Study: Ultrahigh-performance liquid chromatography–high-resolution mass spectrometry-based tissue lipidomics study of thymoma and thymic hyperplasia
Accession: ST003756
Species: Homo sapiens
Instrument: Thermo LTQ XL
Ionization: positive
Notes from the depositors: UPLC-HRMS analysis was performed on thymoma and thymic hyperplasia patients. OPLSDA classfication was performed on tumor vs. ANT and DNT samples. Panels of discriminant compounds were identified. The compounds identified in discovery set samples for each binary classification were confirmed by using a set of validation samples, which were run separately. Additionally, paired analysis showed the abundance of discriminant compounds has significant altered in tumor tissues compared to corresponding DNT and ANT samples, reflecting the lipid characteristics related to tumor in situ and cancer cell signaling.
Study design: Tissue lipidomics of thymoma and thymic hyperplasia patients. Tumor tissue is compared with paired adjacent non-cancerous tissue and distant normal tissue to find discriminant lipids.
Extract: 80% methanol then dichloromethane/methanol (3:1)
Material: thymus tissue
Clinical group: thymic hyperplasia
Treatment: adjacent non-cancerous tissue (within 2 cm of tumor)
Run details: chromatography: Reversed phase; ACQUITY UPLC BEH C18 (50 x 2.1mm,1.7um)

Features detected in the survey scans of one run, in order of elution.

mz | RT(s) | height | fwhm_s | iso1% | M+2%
850.664 | 831 | 7.9e3 | 20 | 49 | -
690.601 | 832 | 3.2e4 | 10 | 47 | 11
756.611 | 832 | 2.9e4 | 11 | 40 | 8
530.346 | 832 | 2.0e4 | 129 | - | -
586.538 | 832 | 9.7e3 | 12 | - | -
726.623 | 833 | 4.3e4 | 11 | 42 | 10
662.570 | 833 | 3.9e4 | 10 | 31 | -
782.602 | 833 | 1.4e4 | 13 | - | -
728.580 | 833 | 1.2e4 | 10 | 37 | -
480.307 | 834 | 3.3e4 | 10 | 17 | -
818.587 | 834 | 1.5e4 | 54 | 51 | -
792.668 | 834 | 6.0e3 | 26 | - | -
800.648 | 834 | 4.5e3 | 10 | - | -
330.336 | 835 | 2.6e4 | 136 | - | -
698.590 | 835 | 1.5e4 | 10 | 29 | -
844.602 | 835 | 1.0e4 | 33 | 58 | -
824.649 | 835 | 8.5e3 | 15 | - | -
790.557 | 836 | 1.5e4 | 55 | - | -
302.305 | 836 | 1.2e4 | 267 | 19 | -
665.491 | 836 | 7.4e3 | 12 | 50 | -
783.606 | 836 | 6.0e3 | 14 | - | -
812.613 | 836 | 4.9e3 | 11 | 50 | -
617.509 | 837 | 1.4e4 | 12 | 43 | -
724.605 | 837 | 5.2e3 | 23 | 61 | -
633.483 | 837 | 4.8e3 | 11 | 30 | -
876.680 | 838 | 1.3e4 | 12 | 57 | -
385.349 | 838 | 7.2e3 | 34 | - | -
818.683 | 838 | 6.7e3 | 18 | 80 | -
659.498 | 840 | 4.8e3 | 11 | - | -
825.651 | 840 | 4.3e3 | 15 | - | -
638.549 | 840 | 4.3e3 | 6 | - | -
669.609 | 840 | 3.9e3 | 13 | - | -
638.589 | 840 | 3.8e3 | 10 | - | -
196.812 | 841 | 6.8e3 | 20 | - | -
691.506 | 841 | 5.5e3 | 11 | 51 | -
803.659 | 841 | 4.6e3 | 19 | 70 | -
791.560 | 842 | 7.5e3 | 38 | - | -
517.427 | 842 | 5.0e3 | 29 | - | -
545.458 | 842 | 4.5e3 | 69 | - | -
198.694 | 842 | 4.3e3 | 17 | - | -
